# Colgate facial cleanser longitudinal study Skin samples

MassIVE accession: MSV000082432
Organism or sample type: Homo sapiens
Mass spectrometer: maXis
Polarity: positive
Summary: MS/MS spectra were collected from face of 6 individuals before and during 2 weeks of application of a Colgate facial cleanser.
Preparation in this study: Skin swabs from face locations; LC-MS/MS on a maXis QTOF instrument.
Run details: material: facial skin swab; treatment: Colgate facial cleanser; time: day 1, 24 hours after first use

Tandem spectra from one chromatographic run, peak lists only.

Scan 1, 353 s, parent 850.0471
[[227.925,4], [245.934,3], [246.921,2], [247.930,3], [256.962,2], [269.939,1], [289.014,2], [297.929,2], [299.925,3], [308.966,1], [317.939,1], [319.932,6], [320.917,2], [339.950,2], [391.922,1], [411.947,5], [429.963,2], [431.947,2], [451.962,2], [471.968,1], [523.947,1], [543.968,4], [555.368,1], [563.969,2], [564.973,3], [583.972,4], [656.974,2], [675.978,12], [676.993,2], [693.997,2], [695.990,4], [767.503,3], [808.000,100], [809.004,16], [810.008,4], [850.044,36]]

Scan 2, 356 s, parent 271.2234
[[97.101,23], [179.142,39], [201.168,35], [217.184,22], [225.216,30], [229.222,31], [233.215,27], [253.219,100]]

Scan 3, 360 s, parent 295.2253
[[97.099,8], [127.118,4], [133.102,16], [137.135,10], [147.115,6], [151.122,12], [167.136,7], [175.158,6], [177.173,9], [219.218,7], [221.153,13], [235.153,10], [238.970,4], [241.199,6], [255.230,8], [277.212,24], [293.215,11], [295.223,100]]

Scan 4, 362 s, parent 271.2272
[[89.060,17], [109.096,13], [110.106,14], [113.054,17], [113.131,24], [115.069,15], [129.091,18], [150.136,12], [151.144,19], [159.079,22], [179.178,13], [195.168,16], [199.150,12], [206.201,16], [209.230,11], [214.187,13], [217.200,17], [229.224,25], [240.244,12], [253.255,15], [271.229,100]]

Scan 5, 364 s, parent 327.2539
[[81.075,72], [93.072,89], [95.089,88], [109.107,81], [121.161,75], [137.133,63], [161.131,53], [163.106,61], [235.197,100], [236.202,86], [243.198,70], [253.209,83], [267.260,45], [279.191,93], [279.238,86], [285.293,70], [299.249,51], [308.218,31], [311.228,46], [311.274,46], [325.271,49]]

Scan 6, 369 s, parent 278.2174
[[105.072,91], [109.103,59], [120.087,47], [123.113,86], [135.111,66], [137.093,49], [151.114,64], [165.127,59], [173.131,41], [175.110,80], [175.146,44], [180.150,43], [181.121,100], [193.157,53], [205.091,57], [209.135,77], [215.022,59], [231.210,38], [232.207,50], [247.099,72], [249.221,52], [259.196,51], [278.215,62]]

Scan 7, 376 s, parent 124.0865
[[94.070,4], [124.087,100]]

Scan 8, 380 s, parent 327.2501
[[95.083,2], [97.099,5], [107.083,4], [113.094,4], [135.114,3], [137.129,4], [139.103,4], [151.143,1], [161.130,2], [213.146,4], [217.189,3], [235.206,14], [237.217,4], [269.256,6], [276.203,3], [303.264,3], [307.265,5], [309.236,5], [310.308,3], [324.395,3], [325.242,6], [327.250,100]]

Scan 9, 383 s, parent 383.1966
[[95.083,7], [99.081,31], [107.072,100], [121.101,20], [137.126,34], [170.078,10], [193.098,21], [197.216,8], [205.198,34], [225.116,28], [251.125,31], [267.194,15], [269.184,26], [293.210,42], [295.268,21], [319.195,29], [319.226,16], [341.202,37], [354.331,23], [381.264,23]]

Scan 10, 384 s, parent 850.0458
[[121.102,2], [163.152,3], [175.990,4], [227.927,3], [229.930,2], [243.944,2], [247.001,3], [248.910,3], [273.133,3], [293.215,3], [297.936,2], [299.934,7], [319.940,6], [320.916,3], [345.141,2], [359.947,4], [360.929,2], [389.966,3], [411.941,3], [427.240,2], [431.940,3], [482.984,2], [543.962,5], [563.971,6], [565.016,3], [583.976,6], [584.999,2], [635.960,3], [675.980,21], [676.982,2], [695.993,3], [808.000,100], [809.000,19], [809.997,4], [841.464,3], [850.051,36]]

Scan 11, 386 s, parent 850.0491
[[178.088,5], [184.074,8], [223.170,5], [226.916,10], [245.928,5], [248.917,7], [251.091,5], [255.061,5], [285.255,6], [294.127,7], [320.907,6], [324.322,13], [342.926,4], [427.393,19], [430.383,5], [451.962,8], [471.950,7], [483.132,5], [483.319,5], [507.335,8], [516.294,7], [523.962,9], [544.953,6], [545.275,7], [563.968,10], [583.975,8], [648.460,4], [675.979,17], [682.511,5], [753.983,6], [808.005,100], [809.003,41], [810.027,6], [811.005,5], [847.485,7], [850.048,42]]

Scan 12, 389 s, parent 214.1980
[[85.885,25], [93.078,69], [101.059,100], [131.108,25], [177.164,47], [179.180,76], [187.109,72], [190.969,68], [210.179,47]]

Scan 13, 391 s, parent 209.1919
[[95.087,31], [107.088,23], [109.101,43], [149.059,20], [166.086,17], [167.140,13], [191.178,5], [192.122,28], [193.162,25], [209.191,100]]

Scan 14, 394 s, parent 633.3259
[[109.095,3], [133.077,5], [150.096,3], [155.149,6], [173.114,3], [193.115,3], [197.112,4], [217.088,4], [225.158,4], [227.133,4], [227.165,4], [229.108,4], [229.162,3], [230.173,5], [234.096,4], [283.150,3], [291.221,3], [321.234,5], [338.113,3], [393.308,3], [421.267,4], [427.207,6], [451.254,3], [513.367,6], [514.370,4], [529.367,4], [530.413,3], [553.427,21], [554.449,6], [555.426,3], [557.453,3], [574.246,4], [598.391,4], [616.380,3], [630.449,4], [633.323,100]]

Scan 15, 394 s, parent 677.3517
[[95.057,4], [97.087,4], [107.072,5], [125.094,6], [127.163,4], [149.096,4], [159.114,4], [173.165,4], [184.077,4], [185.138,4], [209.125,4], [227.128,4], [238.130,4], [251.219,4], [284.271,4], [295.250,4], [297.179,4], [323.261,4], [325.237,13], [325.261,8], [326.239,5], [337.113,4], [351.173,5], [361.259,4], [375.252,4], [405.244,6], [437.307,4], [550.349,4], [557.424,6], [576.414,5], [577.447,4], [597.451,14], [598.463,9], [601.489,4], [657.423,5], [677.348,100]]

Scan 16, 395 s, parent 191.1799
[[121.106,12], [175.113,21], [191.180,100]]

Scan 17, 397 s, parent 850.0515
[[236.959,6], [264.941,4], [325.275,5], [328.973,5], [339.941,9], [343.193,4], [347.255,3], [359.949,4], [369.292,5], [370.291,4], [416.284,4], [427.390,4], [431.958,6], [436.243,3], [444.188,5], [449.264,3], [465.255,4], [465.322,5], [471.243,10], [472.239,5], [472.936,4], [523.951,4], [543.965,7], [544.968,5], [563.972,8], [675.982,17], [676.972,5], [694.476,5], [751.517,19], [752.522,8], [773.537,4], [774.588,4], [808.003,100], [809.007,18], [810.009,4], [850.045,34]]

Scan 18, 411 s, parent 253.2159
[[83.087,26], [97.099,20], [109.099,26], [111.115,31], [112.118,26], [143.101,30], [151.110,24], [153.127,26], [171.137,21], [175.141,27], [179.139,26], [193.160,22], [217.198,100], [235.165,15], [235.209,91], [236.132,8], [237.221,15], [242.122,13], [253.220,66]]

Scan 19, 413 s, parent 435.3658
[[89.053,19], [116.072,29], [133.083,37], [171.124,19], [177.112,25], [181.101,14], [187.148,13], [197.225,22], [198.228,12], [221.137,21], [228.198,15], [239.149,71], [240.148,25], [245.182,18], [251.116,14], [252.161,16], [255.202,21], [256.239,12], [265.256,19], [311.230,18], [311.297,31], [321.137,25], [329.316,16], [340.159,19], [356.262,22], [395.270,15], [397.198,37], [415.387,19], [416.268,19], [419.251,26], [419.311,15], [421.353,15], [427.185,14], [433.229,18], [433.269,24], [435.372,100]]

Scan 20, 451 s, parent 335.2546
[[237.175,2], [247.211,2], [289.233,2], [292.252,4], [305.243,2], [307.177,2], [318.186,2], [325.208,3], [333.207,3], [333.282,2], [335.252,100]]

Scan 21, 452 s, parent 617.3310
[[107.083,2], [133.084,5], [141.163,2], [173.131,3], [177.108,2], [193.020,2], [193.056,2], [215.109,2], [221.141,2], [252.261,2], [279.197,2], [281.175,2], [283.177,3], [291.114,2], [297.151,2], [299.293,6], [313.272,2], [317.179,4], [327.206,3], [343.315,2], [367.287,2], [405.238,2], [419.226,2], [449.316,3], [493.399,2], [497.377,6], [537.358,2], [537.433,40], [538.434,7], [539.442,2], [555.440,2], [582.367,2], [583.398,2], [614.401,3], [615.424,5], [617.331,100]]

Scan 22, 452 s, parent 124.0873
[[123.967,25], [124.088,100], [124.120,16], [124.180,2]]

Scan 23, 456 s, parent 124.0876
[[123.076,4], [123.121,6], [123.966,12], [124.040,6], [124.086,100]]

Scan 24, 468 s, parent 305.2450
[[127.112,6], [131.089,6], [165.072,6], [185.111,6], [218.096,4], [245.140,7], [249.151,4], [266.255,6], [289.157,5], [305.244,100]]

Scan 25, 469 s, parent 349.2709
[[81.072,3], [105.071,2], [135.115,2], [151.093,1], [200.163,1], [205.201,2], [207.177,2], [275.262,1], [307.158,2], [331.203,3], [334.210,1], [347.174,3], [347.217,2], [347.258,3], [347.306,2], [349.270,100]]

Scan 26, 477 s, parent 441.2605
[[95.050,3], [100.036,2], [121.104,2], [143.110,1], [175.112,3], [177.165,5], [193.082,2], [203.180,2], [235.126,1], [239.177,2], [267.274,1], [275.215,3], [325.293,2], [344.258,3], [355.233,2], [376.215,2], [407.334,1], [408.320,1], [423.331,2], [423.370,2], [424.243,1], [424.297,2], [439.313,4], [439.359,2], [439.399,2], [439.757,1], [441.259,100]]

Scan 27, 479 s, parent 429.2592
[[97.065,4], [104.066,5], [163.110,2], [201.129,5], [234.178,1], [275.286,4], [319.143,3], [324.323,11], [351.297,2], [354.306,4], [359.304,5], [367.826,4], [384.381,7], [387.249,5], [393.347,6], [410.344,5], [411.373,6], [413.326,3], [427.285,5], [427.336,13], [427.372,4], [429.263,100]]

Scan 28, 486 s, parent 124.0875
[[123.090,4], [123.114,2], [123.964,14], [124.088,100]]

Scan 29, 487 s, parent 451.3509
[[95.052,25], [97.063,44], [97.104,36], [113.103,46], [126.063,24], [151.089,41], [187.155,43], [231.204,25], [283.263,26], [305.185,35], [349.247,37], [389.340,23], [393.332,30], [405.336,24], [432.078,10], [435.297,26], [449.326,100]]

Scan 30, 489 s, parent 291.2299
[[151.100,10], [191.182,6], [222.126,10], [235.127,8], [291.233,100]]

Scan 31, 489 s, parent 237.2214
[[95.082,9], [109.098,3], [121.101,18], [123.113,5], [136.124,5], [139.114,14], [150.123,4], [173.138,13], [219.213,30], [237.224,100]]

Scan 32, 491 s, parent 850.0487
[[125.053,6], [193.129,9], [212.054,6], [214.171,7], [231.139,6], [245.935,16], [247.925,7], [268.934,7], [283.263,6], [295.932,6], [311.148,8], [335.241,6], [339.932,9], [406.312,8], [451.944,9], [452.969,6], [455.273,9], [460.982,6], [476.316,8], [483.995,6], [505.352,18], [559.450,8], [563.970,9], [564.310,6], [592.328,6], [637.322,7], [655.954,7], [675.976,9], [731.521,6], [808.005,100], [809.003,20], [846.540,10], [846.726,6], [847.554,13], [847.596,12], [850.045,42]]

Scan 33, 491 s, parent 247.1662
[[97.097,9], [124.088,100], [125.082,12], [131.085,20], [147.111,12], [165.116,33], [200.162,13], [206.138,8]]

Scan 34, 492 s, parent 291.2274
[[93.069,19], [257.191,17], [272.251,22], [275.162,7], [291.229,100]]

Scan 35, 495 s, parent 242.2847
[[223.170,13], [224.065,11], [226.118,14], [242.287,100]]

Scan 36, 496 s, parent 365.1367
[[157.092,7], [189.108,7], [197.221,3], [233.118,5], [243.099,7], [244.108,3], [247.118,5], [293.148,3], [299.280,11], [306.051,9], [365.141,100]]

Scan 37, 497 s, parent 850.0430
[[122.048,5], [183.105,6], [209.120,6], [227.927,12], [233.154,6], [236.968,5], [245.939,9], [280.923,5], [290.118,5], [291.108,6], [297.932,6], [299.924,5], [319.937,10], [333.262,5], [339.957,6], [353.928,5], [421.345,8], [425.346,5], [427.339,8], [431.946,5], [453.962,7], [471.968,5], [480.007,5], [543.960,7], [563.970,11], [583.975,5], [635.960,6], [655.971,9], [675.984,9], [676.032,8], [808.007,100], [809.003,22], [846.568,5], [847.524,8], [847.571,7], [850.052,55]]

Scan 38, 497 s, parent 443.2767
[[83.087,3], [115.079,3], [125.056,4], [131.070,5], [143.071,11], [159.113,4], [171.110,3], [177.127,2], [201.165,5], [204.172,3], [211.196,2], [224.136,3], [243.134,3], [243.213,3], [249.186,4], [267.156,3], [281.224,3], [283.026,4], [309.276,4], [311.257,4], [341.276,3], [347.282,3], [352.320,3], [377.335,3], [395.206,3], [398.351,4], [399.353,3], [408.365,2], [409.346,5], [418.256,3], [423.357,3], [427.348,2], [441.286,2], [441.344,4], [441.378,7], [443.272,100]]

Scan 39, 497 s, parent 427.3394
[[97.066,34], [98.104,17], [107.095,13], [109.105,34], [121.105,7], [125.061,100], [126.059,14], [135.122,13], [143.073,56], [154.098,20], [157.124,18], [161.082,17], [163.148,21], [171.117,19], [173.122,13], [175.152,10], [177.166,13], [179.139,12], [189.164,13], [200.154,17], [202.162,9], [207.204,16], [222.195,16], [257.225,8], [267.271,24], [268.275,15], [271.248,11], [311.281,13], [324.330,15], [326.325,16], [389.337,12], [409.323,16], [419.804,6], [425.281,13], [425.322,74], [425.391,13]]

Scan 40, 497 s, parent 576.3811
[[89.059,7], [155.176,3], [165.097,3], [175.116,3], [177.111,15], [178.113,3], [199.127,3], [239.144,2], [249.140,2], [273.199,3], [305.147,3], [306.174,2], [311.264,3], [321.172,4], [325.267,3], [333.185,6], [351.252,3], [371.323,2], [377.214,8], [378.212,4], [439.763,3], [448.415,2], [481.269,3], [514.434,2], [525.288,3], [543.375,4], [559.373,2], [565.386,6], [569.321,3], [570.316,3], [573.405,3], [573.887,3], [574.411,12], [576.383,100]]
